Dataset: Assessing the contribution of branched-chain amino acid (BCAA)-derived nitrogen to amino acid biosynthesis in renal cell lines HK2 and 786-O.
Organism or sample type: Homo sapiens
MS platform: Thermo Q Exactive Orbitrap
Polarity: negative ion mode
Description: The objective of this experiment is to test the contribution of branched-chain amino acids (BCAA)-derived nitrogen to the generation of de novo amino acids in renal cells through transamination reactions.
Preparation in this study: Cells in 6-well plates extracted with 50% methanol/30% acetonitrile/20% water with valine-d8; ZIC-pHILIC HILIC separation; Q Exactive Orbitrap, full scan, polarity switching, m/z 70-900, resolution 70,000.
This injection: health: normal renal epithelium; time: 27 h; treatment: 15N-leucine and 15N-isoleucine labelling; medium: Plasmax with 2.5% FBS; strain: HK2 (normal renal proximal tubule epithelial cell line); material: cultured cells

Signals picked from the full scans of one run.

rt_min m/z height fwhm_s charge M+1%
13.22 96.973 1.6e5 42 - -
13.22 334.957 1.1e5 8 - -
13.22 352.967 9.4e4 11 - -
13.22 625.945 9.1e4 28 - -
13.22 91.040 8.9e4 278 - -
13.22 368.014 8.3e4 10 - -
13.22 348.902 8.1e4 20 - -
13.22 156.066 5.9e4 19 - -
13.24 107.934 2.9e5 11 - -
13.24 263.474 2.1e5 37 - -
13.24 244.952 2.0e5 11 - -
13.24 76.970 1.8e5 32 - -
13.24 322.929 1.1e5 11 - -
13.24 248.053 9.7e4 8 - -
13.24 99.925 8.4e4 18 - -
13.24 226.941 8.2e4 13 - -
13.24 254.990 5.8e4 6 - -
13.26 116.928 5.5e5 26 - -
13.26 125.900 2.5e5 15 - -
13.26 246.061 1.5e5 9 - -
13.26 185.154 1.2e5 290 - -
13.26 229.046 7.3e4 14 - -
13.26 148.964 6.3e4 10 - -
13.28 527.954 6.3e5 44 - -
13.28 247.056 3.2e5 13 - -
13.28 275.871 2.1e5 33 - -
13.28 427.018 1.2e5 28 - -
13.28 219.163 9.2e4 14 - -
13.28 276.869 7.8e4 29 - -
13.28 545.967 7.2e4 32 - -
13.28 334.838 7.2e4 20 - -
13.30 103.999 5.7e5 24 - -
13.30 196.887 7.1e4 6 - -
13.30 234.007 5.8e4 19 - -
13.32 96.978 1.5e5 8 - -
13.32 219.186 8.5e4 14 - -
13.32 309.100 6.5e4 27 - -
13.34 129.092 5.7e5 15 - -
13.34 234.913 1.8e5 25 - -
13.34 529.954 1.6e5 44 1 28
13.34 312.890 1.3e5 16 - -
13.34 274.056 1.2e5 11 - -
13.34 228.920 1.0e5 32 - -
13.34 543.934 7.8e4 39 - -
13.34 353.849 7.6e4 16 - -
13.34 392.857 6.0e4 13 - -
13.34 641.910 5.8e4 10 - -
13.37 157.123 1.1e6 17 - -
13.37 131.035 8.1e4 123 - -
13.37 127.040 8.1e4 49 - -
13.39 121.029 8.5e5 122 - -
13.39 402.010 1.4e5 28 - -
13.39 508.989 5.7e4 28 - -
13.41 133.014 1.0e6 23 - -
13.41 352.849 3.5e5 25 - -
13.41 263.974 7.8e4 25 - -
13.41 430.826 6.9e4 15 - -
13.41 335.101 6.3e4 15 - -
13.43 105.936 6.1e5 24 - -
13.43 103.999 5.6e5 6 - -
13.43 252.924 3.3e5 19 - -
13.43 88.988 3.2e5 10 - -
13.43 114.056 2.7e5 57 - -
13.43 125.900 2.0e5 19 - -
13.43 80.917 1.6e5 45 - -
13.43 330.901 1.1e5 19 - -
13.43 290.967 9.1e4 11 - -
13.43 189.040 6.9e4 6 - -
13.43 155.071 6.4e4 33 - -
13.43 354.060 6.0e4 8 - -
13.45 116.928 6.9e5 11 - -
13.45 85.029 2.9e5 6 - -
13.45 96.978 1.5e5 6 - -
13.45 258.890 5.9e4 14 - -
13.47 96.966 1.0e5 11 - -
13.47 214.832 7.5e4 111 - -
13.47 307.072 5.8e4 10 - -
13.49 93.019 1.1e5 288 - -
13.49 124.001 5.6e4 37 - -
13.51 262.056 3.4e5 11 1 13
13.51 191.044 1.5e5 6 - -
13.51 184.954 1.1e5 15 - -
13.51 263.053 6.9e4 8 - -
13.53 191.010 5.8e5 11 - -
13.53 290.944 1.5e5 16 - -
13.53 191.004 1.2e5 10 - -
13.53 380.850 8.4e4 19 - -
13.53 88.004 6.8e4 17 - -
13.56 372.970 9.7e4 20 - -
13.56 175.024 8.1e4 19 - -
13.56 96.984 7.2e4 9 - -
13.56 478.827 5.6e4 40 - -
13.58 205.034 1.4e5 14 - -
13.58 527.972 1.1e5 20 - -
13.58 293.996 8.0e4 29 - -
13.58 178.844 7.2e4 6 - -
13.58 396.815 6.8e4 9 - -
13.60 129.092 6.1e5 8 - -
13.60 107.934 3.1e5 43 - -
13.60 87.008 2.9e5 10 - -
13.60 147.029 2.7e5 14 - -
13.60 194.868 1.6e5 110 - -
13.60 273.941 7.4e4 19 - -
13.62 191.011 6.1e5 23 1 7
13.62 294.993 3.0e5 28 - -
13.62 604.069 1.5e5 13 1 13
13.62 191.001 1.2e5 14 - -
13.62 191.037 9.7e4 19 - -
13.62 221.149 8.7e4 9 - -
13.62 190.984 8.5e4 14 - -
13.64 85.029 3.1e5 14 - -
13.64 125.900 1.9e5 14 - -
13.64 103.040 1.0e5 263 - -
13.66 96.960 4.4e5 8 - -
13.66 96.977 2.2e5 17 - -
13.66 191.094 9.1e4 18 - -
13.66 211.133 6.8e4 8 - -
13.68 78.919 1.7e5 29 - -
13.68 99.925 1.2e5 16 - -
13.68 142.050 9.2e4 253 - -
13.70 94.993 2.0e5 29 - -
13.70 260.891 1.4e5 80 - -
13.70 294.867 8.3e4 25 - -
13.70 180.842 6.2e4 28 - -
13.72 80.917 2.1e5 19 - -
13.72 304.078 1.2e5 10 - -
13.74 78.959 9.2e5 37 - -
13.74 153.066 7.3e5 5 - -
13.74 105.936 6.8e5 26 - -
13.74 103.999 5.2e5 20 - -
13.74 95.980 3.3e5 31 - -
13.74 76.970 2.3e5 24 - -
13.76 191.029 4.1e5 21 - -
13.76 190.991 2.9e5 6 - -
13.76 147.029 2.7e5 21 - -
13.76 191.050 1.3e5 9 - -
13.76 442.016 9.1e4 38 - -
13.76 191.039 8.1e4 10 - -
13.79 138.019 5.2e5 33 1 10
13.79 125.899 1.8e5 16 - -
13.79 98.967 1.4e5 231 - -
13.79 358.869 8.7e4 76 - -
13.79 174.012 7.3e4 12 - -
13.81 191.031 1.4e5 29 - -
13.81 191.055 6.2e4 9 - -
13.83 123.902 5.4e5 18 - -
13.83 103.999 4.8e5 10 - -
13.83 154.998 1.1e5 14 - -
13.83 380.850 6.3e4 41 - -
13.85 483.959 2.7e5 30 - -
13.85 85.029 2.6e5 30 - -
13.85 149.097 1.1e5 220 - -
13.85 249.170 1.0e5 257 - -
13.85 219.186 7.8e4 19 - -
13.87 422.087 3.6e5 11 1 18
13.87 504.928 2.0e5 38 1 35
13.87 166.022 6.5e4 37 - -
13.87 126.056 5.8e4 15 - -
13.89 248.023 3.9e5 14 1 11
13.89 204.033 2.4e5 11 - -
13.91 133.014 9.9e5 43 - -
13.91 76.970 1.9e5 9 - -
13.91 135.056 1.1e5 15 - -
13.93 251.961 8.7e4 38 - -
13.93 484.964 7.6e4 28 - -
13.93 504.944 7.1e4 27 - -
13.93 159.066 6.8e4 214 - -
13.95 172.957 8.8e5 24 - -
13.95 129.092 5.8e5 14 - -
13.95 112.051 1.7e5 224 - -
13.95 190.990 9.7e4 9 - -
13.97 149.060 7.1e4 77 - -
13.99 103.999 4.7e5 17 - -
13.99 143.915 2.6e5 230 - -
13.99 252.883 2.3e5 51 - -
13.99 125.900 2.1e5 22 - -
13.99 219.164 9.8e4 100 - -
14.02 579.026 6.3e5 10 1 26
14.02 151.039 1.6e5 278 - -
14.02 601.008 5.7e4 9 - -
14.04 172.957 1.1e6 5 - -
14.04 219.166 9.2e4 37 - -
14.06 95.980 3.1e5 11 - -
14.06 171.066 1.8e5 186 - -
14.08 121.029 7.7e5 95 - -
14.08 99.926 1.3e5 24 - -
14.08 332.859 1.1e5 23 - -
14.10 254.881 2.4e5 46 - -
14.10 80.917 2.3e5 13 - -
14.10 101.024 2.0e5 210 - -
14.10 76.970 1.8e5 8 - -
14.10 145.050 7.3e4 75 - -
14.12 239.139 4.0e5 244 - -
14.12 96.977 2.1e5 28 - -
14.12 330.861 9.3e4 29 - -
14.14 96.960 2.1e5 19 - -
14.14 78.919 2.1e5 20 - -
14.14 274.880 1.5e5 79 - -
14.16 161.045 7.2e4 52 - -
14.19 157.123 9.8e5 11 - -
14.19 300.884 8.2e4 65 - -
14.19 219.185 7.0e4 10 - -
14.19 199.133 6.2e4 204 - -
14.21 99.926 1.3e5 9 - -
14.23 80.917 2.2e5 18 - -
14.25 194.896 5.6e4 22 - -
14.27 76.970 1.9e5 9 - -
14.27 125.900 1.5e5 22 - -
14.27 316.849 6.1e4 77 - -
14.29 95.980 2.8e5 11 - -
14.29 99.926 1.2e5 6 - -
14.31 192.919 1.5e5 222 - -
14.31 219.186 6.5e4 12 - -
14.31 194.914 5.6e4 17 - -
14.33 103.999 3.2e5 10 - -
14.33 131.082 1.5e5 18 - -
14.38 157.123 1.0e6 15 - -
14.38 94.993 2.8e5 15 - -
14.38 88.040 2.3e5 14 - -
14.38 85.029 2.1e5 5 - -
14.40 129.092 5.5e5 29 - -
14.40 481.976 3.6e5 49 1 13
14.40 114.056 2.2e5 105 - -
14.44 99.926 1.2e5 12 - -
14.44 219.186 7.3e4 22 - -
14.46 96.009 1.8e5 8 - -
14.51 157.123 9.9e5 9 - -
14.51 144.975 4.2e5 18 - -
14.51 94.993 3.0e5 8 - -
14.53 102.056 2.7e5 41 - -
14.53 125.900 1.4e5 17 - -
14.55 103.999 3.3e5 38 - -
14.59 338.988 2.4e5 84 - -
14.61 88.040 2.1e5 15 - -
14.61 99.926 1.2e5 5 - -
14.61 196.909 1.1e5 97 - -
14.61 134.894 9.9e4 58 - -
14.64 80.917 2.3e5 14 - -
14.64 118.918 1.7e5 41 - -
14.64 209.008 1.6e5 15 - -
14.64 194.896 6.9e4 57 - -
14.66 235.953 3.8e5 117 - -
14.66 98.024 2.9e5 80 - -
14.66 96.009 2.0e5 43 - -
14.66 219.164 8.5e4 159 - -
14.66 194.898 6.7e4 26 - -
14.66 157.050 6.0e4 136 - -
14.68 196.903 3.5e5 106 - -
14.68 342.043 2.9e5 11 - -
14.68 303.048 2.7e5 9 - -
14.68 240.051 2.6e5 10 - -
14.68 313.930 2.5e5 89 1 18
14.68 216.051 2.0e5 11 - -
14.68 364.025 8.8e4 8 - -
14.68 270.888 8.5e4 72 - -
14.68 172.061 7.2e4 10 - -
14.70 192.911 4.5e5 123 - -
14.70 117.928 3.7e5 63 - -
14.70 273.882 3.2e5 79 - -
14.70 350.860 2.3e5 19 1 28
14.70 159.527 1.8e5 10 - -
14.70 118.927 9.3e4 158 - -
14.72 157.123 9.7e5 8 - -
14.72 99.926 1.3e5 15 - -
14.72 110.024 1.3e5 12 - -
14.74 96.977 2.4e5 30 - -
14.76 76.970 2.0e5 25 - -
14.76 96.960 1.6e5 18 - -
14.78 78.959 4.0e5 20 - -
14.81 146.965 4.1e5 10 - -
14.83 157.123 9.2e5 16 - -
14.83 129.092 5.8e5 28 - -
14.83 125.900 1.7e5 21 - -
14.83 92.025 7.4e4 259 - -
14.85 88.040 2.2e5 79 - -
14.85 78.919 1.9e5 71 - -
14.87 198.954 8.2e4 230 - -
14.89 144.975 4.1e5 10 - -
14.92 114.934 1.4e5 140 - -
14.96 156.942 5.2e5 89 - -
14.96 94.993 3.9e5 14 - -
15.00 96.960 1.3e5 9 - -
15.00 485.198 7.7e4 17 - -
15.02 125.900 1.8e5 14 - -
15.05 157.123 9.0e5 8 - -
15.05 117.928 3.2e5 110 - -
15.05 252.485 9.5e4 12 - -
15.07 84.009 6.0e5 8 - -
15.07 144.975 4.5e5 12 - -
15.07 521.982 1.8e5 66 1 17
15.09 129.092 5.2e5 8 - -
15.09 78.959 3.5e5 35 - -
15.11 138.019 5.1e5 35 - -
15.11 188.092 5.9e4 200 - -
15.13 103.999 2.3e5 106 - -
15.15 102.056 2.5e5 18 - -
15.18 84.009 5.9e5 22 - -
15.18 94.993 4.2e5 5 - -
15.18 232.924 3.5e5 163 - -
15.18 99.925 1.5e5 5 - -
15.18 240.143 6.9e4 197 - -
15.18 170.082 6.3e4 206 - -
15.20 164.035 1.8e5 210 - -
15.20 219.166 7.2e4 118 - -
15.22 233.924 6.2e4 85 - -
15.24 145.098 1.1e6 16 1 8
15.24 94.992 3.7e5 5 - -
15.24 174.954 1.9e5 187 - -
15.26 129.092 5.3e5 18 - -
15.26 154.947 5.2e5 97 - -
15.26 173.957 2.7e5 184 1 18
15.26 96.977 2.3e5 14 - -
15.26 125.900 1.6e5 19 - -
15.26 238.127 1.3e5 216 - -
15.26 115.920 6.7e4 164 - -
15.28 96.960 1.2e5 13 - -
15.28 132.923 6.9e4 171 - -
15.31 96.977 1.9e5 10 - -
15.37 137.035 6.0e4 181 - -
15.39 154.037 5.9e4 154 - -
15.41 157.123 9.3e5 19 - -
15.41 85.029 2.1e5 12 - -
15.43 76.970 2.1e5 45 - -
15.46 122.967 1.2e5 136 - -
15.48 144.975 4.3e5 18 - -
15.48 258.891 1.1e5 175 - -
15.48 280.873 1.1e5 168 - -
15.50 125.900 1.8e5 25 - -
15.50 281.150 1.4e5 205 - -
15.52 85.029 2.1e5 49 - -
15.52 78.919 1.8e5 9 - -
15.52 96.960 1.1e5 12 - -
15.54 156.942 6.3e5 14 - -
15.54 84.009 6.2e5 8 - -
15.54 129.092 5.3e5 14 - -
15.59 157.123 9.0e5 9 - -
15.59 140.919 1.8e5 224 - -
15.59 294.179 5.9e4 165 - -
15.61 99.926 1.0e5 36 - -
15.63 138.019 5.2e5 16 - -
15.63 80.917 2.3e5 39 - -
15.65 115.040 2.4e5 146 - -
15.65 102.056 2.3e5 66 - -
15.65 142.917 1.8e5 224 - -
15.67 156.942 6.6e5 10 - -
15.67 76.970 2.2e5 26 - -
15.67 147.030 6.1e4 40 - -
15.69 78.959 2.7e5 5 - -
15.74 121.029 7.0e5 39 - -
15.74 84.009 5.8e5 21 - -
15.78 94.993 5.2e5 5 - -
15.78 96.960 1.1e5 110 - -
15.80 78.959 2.4e5 12 - -
15.83 154.947 4.2e5 89 - -
15.83 80.917 2.2e5 10 - -
15.83 125.900 1.8e5 9 - -
15.87 129.092 5.2e5 26 - -
15.87 95.980 3.3e5 100 - -
15.89 80.917 2.1e5 5 - -
15.98 80.917 2.4e5 80 - -
15.98 78.959 2.0e5 5 - -
15.98 125.900 1.5e5 6 - -
15.98 169.098 1.2e5 224 - -
16.04 76.970 1.8e5 5 - -
16.04 125.900 1.6e5 7 - -
16.04 126.905 8.4e4 248 - -
16.04 83.036 5.8e4 192 - -
16.06 156.942 6.9e5 22 - -
16.08 157.123 9.2e5 17 - -
16.08 78.959 2.1e5 12 - -
16.11 346.844 1.1e5 172 - -
16.13 94.993 5.8e5 26 - -
16.13 129.019 7.5e4 79 - -
16.15 98.024 2.5e5 27 - -
16.17 125.900 1.7e5 8 - -
16.17 190.918 7.3e4 140 - -
16.19 129.092 5.2e5 8 - -
16.23 99.926 1.3e5 54 - -
16.30 129.092 5.7e5 6 - -
16.30 125.900 1.7e5 8 - -
16.32 157.123 9.5e5 18 - -
16.36 94.993 6.3e5 10 - -
16.36 78.959 1.8e5 14 - -
16.39 125.900 1.5e5 5 - -
16.39 256.890 9.3e4 124 - -
16.43 144.975 6.2e5 64 - -
16.45 129.092 5.6e5 10 - -
16.45 95.980 3.1e5 82 - -
16.45 102.056 2.4e5 24 - -
16.47 125.900 1.8e5 8 - -
16.47 120.045 6.7e4 225 - -
16.49 94.993 6.8e5 14 - -
16.49 164.939 6.8e4 150 - -
16.51 98.024 2.5e5 9 - -
16.54 129.092 5.3e5 14 - -
16.54 78.959 1.9e5 23 - -
16.56 156.943 8.3e5 27 - -
16.56 78.919 1.9e5 89 - -
16.60 85.029 2.2e5 56 - -
16.64 157.123 9.8e5 14 - -
